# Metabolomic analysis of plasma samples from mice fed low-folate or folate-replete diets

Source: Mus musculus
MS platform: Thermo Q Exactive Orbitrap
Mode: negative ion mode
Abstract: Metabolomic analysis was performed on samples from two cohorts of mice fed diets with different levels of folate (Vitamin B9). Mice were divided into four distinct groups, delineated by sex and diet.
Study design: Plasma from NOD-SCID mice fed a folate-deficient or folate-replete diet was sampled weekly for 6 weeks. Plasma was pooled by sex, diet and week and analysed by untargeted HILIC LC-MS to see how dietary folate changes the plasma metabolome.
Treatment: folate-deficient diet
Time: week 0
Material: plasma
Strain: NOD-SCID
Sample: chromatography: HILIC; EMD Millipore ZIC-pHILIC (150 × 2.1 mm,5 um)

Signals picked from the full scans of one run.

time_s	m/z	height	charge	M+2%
130	171.103	3.8e6	1	-
130	244.156	3.5e6	1	-
130	175.098	3.4e6	1	-
130	226.145	1.7e6	-	-
130	265.120	1.7e6	-	-
130	256.156	1.7e6	1	-
130	145.087	1.4e6	-	-
130	357.240	1.3e6	-	-
130	359.208	1.3e6	1	-
130	270.172	1.1e6	-	-
130	258.171	1.1e6	-	-
130	237.186	1.1e6	-	-
130	357.193	1.0e6	-	-
130	272.151	9.2e5	-	-
130	378.242	8.8e5	1	-
130	372.204	7.8e5	-	-
130	276.687	7.0e5	-	-
130	141.092	6.9e5	-	-
130	187.134	6.5e5	-	-
130	255.135	6.1e5	-	-
130	341.209	6.0e5	-	-
130	377.271	5.9e5	-	-
130	203.093	5.8e5	-	-
131	214.145	3.2e7	1	-
131	115.077	1.5e7	1	-
131	153.020	1.2e7	1	-
131	240.125	9.8e6	1	-
131	129.056	9.5e6	1	-
131	212.130	6.0e6	1	4
131	243.124	5.1e6	1	-
131	186.114	2.6e6	1	-
131	315.182	2.5e6	1	-
131	172.098	2.3e6	-	-
131	244.119	1.9e6	-	-
131	262.672	1.8e6	2	-
131	443.157	1.5e6	-	-
131	267.124	1.4e6	-	-
131	258.135	1.3e6	1	-
131	301.166	1.3e6	-	-
131	187.098	1.3e6	-	-
131	157.087	1.2e6	-	-
131	225.114	1.1e6	-	-
131	345.193	1.0e6	-	-
131	357.204	9.8e5	-	-
131	309.102	9.2e5	-	-
131	269.680	9.1e5	2	-
131	407.281	8.4e5	-	-
131	257.176	7.9e5	-	-
131	540.366	7.6e5	-	-
131	375.203	7.4e5	-	-
131	270.135	7.1e5	-	-
131	343.225	6.6e5	-	-
131	196.135	6.1e5	-	-
131	216.124	5.7e5	-	-
132	242.140	7.9e6	1	-
132	526.350	1.7e6	1	-
132	228.124	1.6e6	1	-
132	255.664	9.5e5	2	-
132	429.177	6.1e5	-	-
133	512.335	1.4e6	1	-
134	226.109	9.3e5	1	-
135	206.083	3.3e6	1	-
135	295.130	1.3e6	1	-
135	158.119	8.7e5	1	-
141	200.130	1.0e7	1	-
141	185.130	8.5e5	1	-
142	230.140	1.7e6	1	-
142	203.002	5.7e5	1	-
143	166.055	2.7e6	-	-
148	172.992	7.9e7	1	5
148	93.034	8.3e5	1	-
148	173.991	6.4e5	-	-
149	137.025	6.6e5	1	-
154	91.022	1.7e6	1	4
157	166.055	2.6e6	-	-
163	173.987	9.1e5	-	-
164	192.067	1.2e6	-	-
164	158.083	6.2e5	-	-
170	115.040	2.4e6	1	-
170	109.029	8.8e5	1	-
171	101.061	1.2e6	1	-
171	98.956	8.0e5	-	-
174	188.987	3.3e7	1	4
177	198.114	1.2e6	1	-
177	178.051	1.0e6	-	-
180	159.103	8.2e5	1	-
181	216.124	8.0e6	1	1
181	125.036	6.0e5	-	-
182	190.055	1.4e6	1	5
182	125.097	1.1e6	-	-
183	238.969	1.3e6	1	7
184	121.030	3.0e6	1	-
184	217.018	1.9e6	1	5
185	214.109	1.6e6	1	-
187	192.982	6.2e5	1	-
188	246.135	1.8e6	-	-
191	245.093	6.3e5	-	-
194	125.097	1.4e6	-	-
194	186.106	6.3e5	-	-
194	186.106	5.9e5	-	-
196	186.114	8.1e7	1	-
196	260.151	1.4e6	1	-
196	208.096	1.2e6	1	-
202	204.982	1.6e6	1	5
203	188.002	6.0e6	1	4
208	202.051	1.9e6	1	-
209	124.992	1.7e6	1	4
217	87.045	8.4e5	1	-
218	166.055	3.0e6	-	-
222	202.109	5.1e6	1	-
223	165.056	5.6e5	-	-
224	218.997	6.1e5	1	5
232	232.119	1.5e6	-	-
235	279.996	1.1e6	1	10
236	261.044	1.7e6	1	5
237	166.055	3.0e6	-	-
242	204.067	2.5e6	1	-
244	212.003	8.8e7	1	4
245	446.995	1.6e6	1	8
245	79.957	1.0e6	-	-
248	172.098	3.5e7	1	-
249	179.035	2.3e6	1	1
249	165.056	9.9e5	1	3
252	194.080	7.4e5	-	-
256	103.040	1.1e6	-	-
258	146.909	6.8e5	-	-
263	166.055	3.2e6	-	-
263	87.009	2.9e6	1	-
264	94.981	3.7e6	-	-
269	87.009	3.1e6	-	-
269	202.109	1.5e6	1	-
271	215.104	5.7e5	-	-
275	166.055	3.1e6	-	-
275	200.093	1.3e6	1	-
279	110.976	1.6e6	-	-
282	112.052	1.5e6	1	-
283	218.104	3.4e6	1	1
285	164.072	1.6e6	-	-
288	222.992	1.7e6	1	4
288	188.093	1.4e6	1	-
289	174.099	1.1e6	-	-
294	218.997	2.2e6	1	5
295	158.083	1.3e6	-	-
301	164.072	1.5e7	1	-
301	166.018	6.1e6	-	-
301	174.099	5.9e6	-	-
302	147.045	7.4e5	1	-
302	338.038	7.0e5	1	7
304	163.062	5.7e5	1	-
307	181.051	2.0e6	1	-
309	158.083	6.6e6	-	-
314	196.029	8.3e5	-	-
315	94.981	3.7e6	-	-
316	158.083	6.8e6	1	-
319	103.040	4.1e6	1	-
320	269.067	8.6e5	1	-
321	135.031	2.6e6	-	-
321	91.040	6.0e5	1	-
324	166.055	3.3e6	-	-
330	89.024	6.5e6	1	-
334	172.958	9.3e5	-	-
334	201.058	7.3e5	1	-
334	132.868	6.6e5	-	-
334	170.997	6.0e5	1	-
337	166.055	3.8e6	-	-
337	139.007	6.4e5	-	-
339	202.109	1.8e6	1	-
340	89.021	1.4e6	-	-
340	269.979	1.3e6	-	-
340	348.953	6.9e5	1	16
341	94.981	4.1e6	-	-
341	89.020	6.5e5	-	-
341	271.975	5.7e5	-	-
342	130.087	2.8e7	1	-
342	193.072	7.1e6	1	-
343	270.976	5.4e6	-	-
343	137.105	4.5e6	-	-
343	387.078	1.6e6	1	-
343	290.093	7.1e5	1	51
343	369.067	7.0e5	1	-
344	89.024	2.7e8	-	-
344	291.090	2.5e6	1	-
344	287.990	7.6e5	-	-
345	89.024	3.1e8	-	-
347	187.042	9.3e7	1	1
347	186.046	2.3e7	1	27
347	288.986	2.5e6	-	-
347	115.021	1.3e6	-	-
347	192.998	8.7e5	-	-
347	188.093	8.7e5	-	-
347	301.057	7.2e5	-	-
349	90.028	1.1e7	-	-
349	187.048	7.5e5	-	-
350	89.024	3.1e8	1	1
350	87.009	8.6e5	-	-
351	221.013	3.9e6	1	-
351	201.058	7.9e5	1	-
355	91.029	1.0e6	-	-
356	103.040	2.3e6	1	-
366	269.126	8.8e5	-	-
368	152.003	6.6e5	-	-
369	137.105	4.1e6	-	-
369	131.091	1.2e6	1	-
371	123.902	7.2e5	-	-
372	267.074	1.3e7	1	1
373	135.031	2.8e6	-	-
373	116.072	6.6e5	-	-
373	289.056	5.8e5	1	-
375	196.073	2.1e6	1	-
377	144.067	1.6e6	1	-
382	89.025	4.8e6	-	-
382	139.051	7.2e5	-	-
382	126.905	7.0e5	-	-
383	128.036	9.0e6	1	1
383	148.044	4.1e6	1	5
383	155.010	8.0e5	1	-
383	111.020	7.4e5	-	-
384	154.058	1.7e6	-	-
384	302.001	7.7e5	-	-
384	134.049	6.0e5	-	-
385	203.083	2.4e7	1	-
385	116.051	6.9e5	1	-
386	139.052	8.0e5	1	-
387	377.049	2.1e6	1	-
387	429.155	1.2e6	1	5
387	414.171	7.7e5	1	-
389	225.065	9.8e5	1	-
390	89.025	3.4e6	-	-
393	201.114	1.6e6	1	-
396	89.025	3.2e6	-	-
399	187.073	1.6e6	1	-
399	172.958	1.4e6	-	-
399	139.007	9.2e5	1	5
400	94.981	3.7e6	-	-
400	144.031	7.0e5	1	-
400	231.124	5.9e5	1	-
402	146.046	6.2e5	-	-
405	163.062	3.6e6	-	-
408	146.046	9.0e5	-	-
410	119.035	1.4e6	1	-
411	124.992	1.8e7	1	5
411	163.062	4.8e6	1	1
412	166.055	3.6e6	-	-
412	137.036	2.9e6	1	-
415	189.041	8.3e5	1	-
418	243.063	5.4e6	1	1
422	172.958	3.1e6	-	-
422	205.833	5.8e5	-	-
423	154.948	1.5e6	-	-
423	232.925	5.8e5	-	-
425	89.025	1.8e6	-	-
428	259.130	7.5e5	-	-
429	170.997	6.6e5	-	-
430	132.868	6.9e5	-	-
432	116.072	1.7e7	1	-
432	166.055	3.7e6	-	-
432	122.086	1.4e6	-	-
434	94.981	4.0e6	-	-
434	217.109	2.9e6	1	-
435	123.902	7.8e5	-	-
436	151.026	2.5e7	1	-
436	149.046	3.0e6	1	-
437	364.982	7.8e5	1	44
444	173.057	6.6e5	-	-
445	187.098	7.5e6	1	1
445	319.068	7.2e5	1	-
446	152.996	2.1e6	1	-
449	166.055	3.3e6	-	-
450	114.056	4.2e6	1	-
450	120.070	1.4e6	-	-
456	187.109	9.5e5	1	-
462	354.033	1.8e6	1	6
462	383.123	1.1e6	1	3
462	202.049	8.1e5	1	-
462	391.155	5.9e5	1	-
463	180.067	1.1e7	1	1
463	190.094	4.7e6	-	-
463	393.150	9.2e5	1	-
463	364.060	7.4e5	1	6
467	105.019	6.2e5	-	-
468	149.046	7.8e5	1	-
468	217.109	6.6e5	1	-
469	94.981	4.0e6	-	-
471	94.981	4.0e6	-	-
472	165.041	5.6e5	1	-
475	159.078	5.9e5	1	-
482	277.087	7.6e5	1	4
483	166.055	3.0e6	-	-
487	172.958	2.0e6	-	-
488	173.093	5.5e6	1	1
488	166.055	2.9e6	-	-
489	203.093	1.9e6	1	-
490	164.039	6.3e5	-	-
493	175.062	6.8e5	1	-
495	164.039	9.5e5	-	-
496	94.981	4.1e6	-	-
496	166.055	2.8e6	-	-
500	173.082	4.4e6	1	1
501	167.021	3.1e7	1	1
501	335.050	1.1e7	1	1
501	189.003	6.4e5	1	-
503	169.850	7.1e5	-	-
504	135.030	1.1e7	-	-
506	222.765	9.9e5	-	-
506	165.041	8.5e5	1	-
506	224.763	7.9e5	-	-
508	78.919	2.3e6	-	-
508	279.053	1.3e6	1	-
508	123.902	1.2e6	-	-
508	258.733	1.0e6	-	-
508	262.728	8.2e5	-	-
508	304.681	6.0e5	-	-
508	136.033	5.9e5	-	-
509	80.917	2.7e6	-	-
509	260.731	1.1e6	-	-
510	134.866	3.3e6	-	-
510	178.816	2.1e6	-	-
510	170.834	1.3e6	-	-
510	176.818	1.2e6	-	-
510	180.813	9.3e5	-	-
511	132.868	3.9e6	-	-
511	214.784	1.5e6	-	-
511	168.837	1.3e6	-	-
511	216.781	1.3e6	-	-
511	212.786	6.6e5	-	-
511	218.779	6.0e5	-	-
513	80.917	3.2e6	-	-
513	330.862	6.5e5	1	102
514	78.919	2.8e6	-	-
514	201.077	2.4e6	1	-
514	203.093	2.0e6	1	-
514	254.882	1.3e6	-	-
514	252.884	1.3e6	-	-
514	226.997	9.1e5	1	35
515	134.866	4.5e6	-	-
515	170.834	2.6e6	-	-
515	157.037	1.9e6	1	-
516	258.983	1.9e6	1	98
516	96.970	8.4e5	-	-
517	208.935	3.4e6	-	-
517	210.932	1.4e6	-	-
517	650.142	1.0e6	1	34
517	312.909	6.3e5	1	40
517	330.920	6.1e5	1	44
520	286.912	1.4e6	-	-
520	232.925	1.4e6	-	-
520	288.909	5.8e5	-	-
521	361.008	2.0e6	1	6
522	92.928	1.3e6	-	-
522	285.062	1.3e6	1	-
522	94.925	9.3e5	-	-
523	283.030	4.1e6	1	4
523	130.889	2.3e6	1	37
523	128.892	2.0e6	1	-
523	318.011	1.7e6	-	-
523	246.058	1.4e6	1	40
523	282.034	1.0e6	-	-
524	319.007	6.4e6	1	37
525	92.928	1.2e6	-	-
525	471.079	7.8e5	1	-
525	128.035	7.8e5	1	-
525	98.967	6.6e5	-	-
525	507.056	6.0e5	1	37
527	96.970	1.6e6	-	-
527	118.051	6.2e5	-	-
528	215.033	1.1e8	1	35
529	170.834	3.3e6	-	-
529	168.837	2.1e6	-	-
529	172.830	1.7e6	1	35
529	169.834	1.3e6	-	-
529	167.837	1.1e6	-	-
529	171.832	6.3e5	-	-
530	132.868	4.7e6	-	-
530	136.863	1.4e6	-	-
530	113.024	1.3e6	-	-
531	88.040	6.7e5	-	-
534	118.051	2.7e6	1	-
534	123.062	6.5e5	-	-
535	242.080	7.0e5	-	-
535	323.080	6.1e5	-	-
536	171.007	1.1e6	1	-
536	71.014	6.6e5	-	-
537	318.096	6.2e5	-	-
538	154.062	1.6e7	1	-
538	163.074	5.2e6	-	-
538	123.902	9.4e5	-	-
539	383.101	3.1e6	1	4
539	130.062	1.9e6	1	-
539	310.126	8.5e5	1	-
539	382.105	7.8e5	-	-
540	195.051	1.3e7	1	2
540	88.040	5.1e6	1	-
542	132.868	2.6e6	-	-
542	130.051	1.2e6	1	-
542	101.024	1.1e6	-	-
542	353.090	8.1e5	1	-
543	165.041	1.7e6	1	-
543	227.115	9.2e5	1	-
545	166.055	1.9e6	-	-
546	89.025	3.5e6	-	-
